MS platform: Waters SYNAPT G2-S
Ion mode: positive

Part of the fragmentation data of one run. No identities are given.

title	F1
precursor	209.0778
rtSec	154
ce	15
No.	mz	Relative intensity (%)
1	85.963	11
2	95.112	24
3	96.005	9
4	104.957	11
5	110.955	21
6	110.972	6
7	119.957	7
8	121.073	13
9	122.978	8
10	132.905	100
11	132.942	7
12	150.909	10
13	150.916	9
14	167.920	8
15	168.005	19
16	177.177	19
17	185.928	57
18	201.097	8
19	209.080	63
//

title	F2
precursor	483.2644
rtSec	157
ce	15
No.	mz	Relative intensity (%)
1	482.263	100
2	483.265	39
//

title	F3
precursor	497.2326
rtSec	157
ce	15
No.	mz	Relative intensity (%)
1	68.983	3
2	76.021	2
3	141.050	2
4	145.016	4
5	230.003	3
6	238.888	3
7	275.073	2
8	277.090	2
9	280.030	6
10	283.755	2
11	283.838	3
12	290.891	2
13	292.909	3
14	328.798	2
15	334.172	3
16	335.142	3
17	336.393	3
18	350.697	3
19	364.099	2
20	366.052	7
21	367.809	3
22	379.880	2
23	381.211	5
24	401.274	4
25	428.128	3
26	456.506	3
27	487.570	2
28	497.231	100
//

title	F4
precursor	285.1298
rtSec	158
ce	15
No.	mz	Relative intensity (%)
1	96.046	19
2	111.027	11
3	111.894	14
4	114.960	12
5	133.982	10
6	134.893	9
7	139.035	8
8	139.864	16
9	144.079	10
10	155.151	16
11	162.992	10
12	174.861	13
13	174.902	15
14	176.987	8
15	191.843	8
16	191.865	11
17	207.877	8
18	209.872	100
19	210.875	19
20	227.883	36
21	229.876	9
22	229.885	10
23	237.188	9
24	239.177	10
25	245.895	9
26	247.880	12
27	276.855	9
28	285.131	45
//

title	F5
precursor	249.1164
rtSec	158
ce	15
No.	mz	Relative intensity (%)
1	120.042	6
2	132.904	82
3	133.911	12
4	134.117	6
5	134.900	8
6	149.906	100
7	150.911	28
8	151.917	8
9	151.922	6
10	152.909	6
11	167.918	58
12	168.870	4
13	169.908	12
14	169.917	6
15	177.084	5
16	178.910	11
17	190.932	15
18	193.936	5
19	208.942	10
//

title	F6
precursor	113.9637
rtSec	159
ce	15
No.	mz	Relative intensity (%)
1	65.475	100
//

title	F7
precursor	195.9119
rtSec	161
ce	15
No.	mz	Relative intensity (%)
1	72.932	21
2	72.938	80
3	108.979	58
4	120.952	100
5	138.961	23
6	139.884	21
7	142.944	65
8	149.124	27
9	149.998	27
10	152.827	24
11	163.948	73
//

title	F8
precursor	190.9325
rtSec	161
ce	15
No.	mz	Relative intensity (%)
1	107.047	100
2	112.967	34
3	117.072	14
4	132.904	26
5	135.044	13
6	144.905	11
7	151.912	12
8	152.905	25
9	164.965	13
//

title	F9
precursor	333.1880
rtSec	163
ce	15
No.	mz	Relative intensity (%)
1	81.960	19
2	84.044	9
3	123.940	10
4	125.006	13
5	132.904	10
6	156.889	9
7	185.840	9
8	190.854	8
9	197.007	11
10	199.070	10
11	200.095	9
12	204.974	8
13	210.018	8
14	213.916	9
15	217.848	10
16	219.840	8
17	232.823	20
18	233.826	25
19	233.836	9
20	245.057	13
21	250.834	34
22	251.842	33
23	276.891	12
24	291.850	9
25	291.860	11
26	295.928	13
27	315.919	9
28	333.186	100
//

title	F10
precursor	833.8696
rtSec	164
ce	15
No.	mz	Relative intensity (%)
1	205.078	51
2	231.055	34
3	256.098	36
4	296.308	46
5	305.017	56
6	320.725	41
7	325.141	34
8	420.045	25
9	505.215	27
10	514.221	26
11	520.245	40
12	531.552	27
13	548.249	30
14	579.662	51
15	604.813	25
16	619.317	27
17	619.747	27
18	624.188	45
19	670.435	46
20	670.685	50
21	691.327	100
22	694.370	39
23	699.168	43
24	718.229	48
25	718.343	30
26	725.210	38
27	757.303	48
28	793.264	99
//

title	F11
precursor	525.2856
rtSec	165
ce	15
No.	mz	Relative intensity (%)
1	525.285	100
//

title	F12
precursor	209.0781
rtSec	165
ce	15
No.	mz	Relative intensity (%)
1	67.934	9
2	75.901	11
3	104.960	14
4	113.953	7
5	124.086	7
6	124.990	8
7	131.928	6
8	132.902	21
9	132.906	43
10	132.995	6
11	134.889	7
12	138.966	5
13	141.029	7
14	145.998	8
15	149.906	100
16	150.906	5
17	150.915	15
18	151.077	8
19	157.808	16
20	159.972	6
21	167.919	5
22	168.925	11
23	169.914	7
24	170.994	5
25	174.923	5
26	185.926	8
27	194.076	12
28	209.076	9
//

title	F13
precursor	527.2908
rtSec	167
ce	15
No.	mz	Relative intensity (%)
1	120.081	1
2	135.082	2
3	162.036	2
4	196.872	3
5	211.052	1
6	225.156	1
7	245.152	2
8	260.926	1
9	265.929	2
10	272.822	1
11	304.776	2
12	315.657	2
13	343.102	1
14	370.369	1
15	373.910	1
16	386.086	1
17	386.954	1
18	388.926	2
19	390.395	1
20	404.019	1
21	432.454	1
22	454.463	3
23	463.970	1
24	467.938	2
25	479.033	1
26	490.775	2
27	496.245	2
28	527.291	100
//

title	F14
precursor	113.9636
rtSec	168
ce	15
No.	mz	Relative intensity (%)
1	59.969	100
2	82.926	81
3	85.032	53
4	90.096	81
5	92.904	87
6	98.914	91
7	108.009	53
8	109.993	62
9	111.110	62
//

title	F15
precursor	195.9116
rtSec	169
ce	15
No.	mz	Relative intensity (%)
1	94.006	44
2	110.072	100
3	110.976	46
4	116.928	59
5	120.951	85
6	120.955	15
7	123.012	49
8	139.080	41
9	155.087	38
10	173.002	38
11	189.132	49
//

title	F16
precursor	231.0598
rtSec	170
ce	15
No.	mz	Relative intensity (%)
1	64.915	16
2	102.931	21
3	105.033	18
4	113.985	11
5	118.060	19
6	120.955	10
7	125.001	25
8	126.917	8
9	129.860	13
10	130.906	10
11	132.874	8
12	132.904	100
13	133.906	37
14	134.895	33
15	148.907	17
16	150.917	25
17	152.910	14
18	155.859	19
19	159.104	13
20	161.936	13
21	168.929	8
22	171.937	24
23	181.913	14
24	187.150	12
25	189.084	12
26	191.943	34
27	193.930	10
28	211.820	11
//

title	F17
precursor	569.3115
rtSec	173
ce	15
No.	mz	Relative intensity (%)
1	569.312	100
2	569.342	1
//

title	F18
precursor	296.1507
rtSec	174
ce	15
No.	mz	Relative intensity (%)
1	83.020	52
2	86.097	49
3	108.989	54
4	124.877	66
5	127.863	64
6	132.899	40
7	132.907	38
8	137.975	40
9	156.890	45
10	157.998	38
11	158.984	58
12	166.930	43
13	171.033	49
14	171.070	60
15	173.918	51
16	194.880	57
17	204.831	83
18	209.857	79
19	209.871	38
20	213.003	45
21	214.913	44
22	217.846	49
23	218.846	57
24	233.927	43
25	235.875	37
26	255.863	55
27	278.131	100
28	279.121	38
//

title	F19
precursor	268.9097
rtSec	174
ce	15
No.	mz	Relative intensity (%)
1	69.950	48
2	71.073	100
3	84.960	33
4	85.089	98
5	101.962	49
6	105.069	33
7	127.990	39
8	129.072	35
9	131.084	92
10	132.906	41
11	139.866	55
12	141.076	33
13	143.105	31
14	144.867	92
15	144.971	32
16	153.924	37
17	156.154	41
18	158.894	53
19	164.998	39
20	180.085	33
21	181.901	35
22	191.856	51
23	204.840	59
24	210.882	60
25	212.867	63
26	214.823	39
27	220.882	39
28	232.088	49
//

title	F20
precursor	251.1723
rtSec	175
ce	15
No.	mz	Relative intensity (%)
1	110.011	12
2	116.005	15
3	132.905	89
4	133.901	23
5	133.911	19
6	134.903	12
7	139.865	21
8	140.915	21
9	147.045	17
10	149.906	76
11	150.906	15
12	150.912	100
13	151.907	16
14	151.923	37
15	152.922	12
16	161.903	12
17	167.917	43
18	167.923	30
19	168.914	12
20	168.924	26
21	168.992	12
22	172.884	18
23	181.916	12
24	190.935	22
25	191.938	13
26	196.045	13
27	205.934	22
28	214.915	17
//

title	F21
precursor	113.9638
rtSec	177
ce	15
No.	mz	Relative intensity (%)
1	83.635	100
//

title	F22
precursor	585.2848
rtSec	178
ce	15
No.	mz	Relative intensity (%)
1	72.083	2
2	84.079	2
3	155.079	3
4	166.192	2
5	167.094	3
6	189.038	3
7	261.845	2
8	262.121	2
9	289.878	2
10	310.936	2
11	332.023	2
12	378.688	2
13	409.184	3
14	417.106	2
15	421.799	5
16	433.110	3
17	434.222	2
18	450.913	5
19	480.655	3
20	485.728	2
21	490.815	2
22	494.882	8
23	525.287	2
24	535.662	2
25	537.727	4
26	541.254	3
27	546.316	2
28	585.283	100
//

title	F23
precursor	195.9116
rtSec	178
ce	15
No.	mz	Relative intensity (%)
1	71.929	100
2	72.939	36
3	117.935	26
4	138.965	35
5	154.901	26
6	155.949	68
//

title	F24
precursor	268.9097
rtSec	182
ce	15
No.	mz	Relative intensity (%)
1	78.986	58
2	82.958	63
3	99.960	60
4	110.975	95
5	113.976	100
6	116.948	38
7	122.942	54
8	122.986	41
9	125.000	33
10	137.004	38
11	138.981	33
12	140.059	71
13	147.111	32
14	154.979	67
15	156.888	51
16	156.961	36
17	156.978	65
18	158.925	38
19	166.981	38
20	167.932	59
21	174.899	35
22	174.986	44
23	180.995	44
24	192.996	33
25	195.030	44
26	210.880	38
27	211.007	52
28	229.892	40
//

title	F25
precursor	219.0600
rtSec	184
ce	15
No.	mz	Relative intensity (%)
1	99.003	17
2	118.920	100
3	120.953	58
4	136.170	16
5	136.933	18
6	139.007	35
7	140.957	34
8	141.141	14
9	143.072	40
10	143.929	25
11	162.875	29
12	165.921	17
13	177.035	37
14	179.080	18
15	201.074	14
16	202.075	16
17	209.869	17
//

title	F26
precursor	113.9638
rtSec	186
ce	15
No.	mz	Relative intensity (%)
1	53.846	87
2	65.529	100
3	70.569	50
4	87.112	67
5	102.148	70
//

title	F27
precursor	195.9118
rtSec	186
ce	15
No.	mz	Relative intensity (%)
1	72.935	62
2	113.962	62
3	113.966	41
4	117.936	45
5	120.955	60
6	134.892	43
7	136.048	100
8	152.987	100
9	156.892	60
10	175.828	50
11	183.937	43
12	190.071	71
//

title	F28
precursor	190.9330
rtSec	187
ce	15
No.	mz	Relative intensity (%)
1	70.946	63
2	107.049	71
3	110.009	100
4	132.164	78
5	132.905	63
6	133.109	89
7	135.044	97
8	150.911	71
9	156.040	86
//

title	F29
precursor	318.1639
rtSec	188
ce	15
No.	mz	Relative intensity (%)
1	50.999	35
2	51.026	49
3	65.937	64
4	67.045	32
5	124.084	46
6	137.014	36
7	138.075	39
8	153.985	40
9	169.212	36
10	181.969	67
11	192.970	61
12	202.829	34
13	209.053	44
14	215.851	67
15	216.767	81
16	219.839	43
17	227.881	43
18	232.845	45
19	237.027	38
20	237.119	36
21	238.938	34
22	266.163	40
23	274.327	35
24	294.878	39
25	295.948	35
26	301.718	39
27	308.163	36
28	311.873	100
//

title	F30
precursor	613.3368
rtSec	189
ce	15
No.	mz	Relative intensity (%)
1	613.290	1
2	613.337	100
//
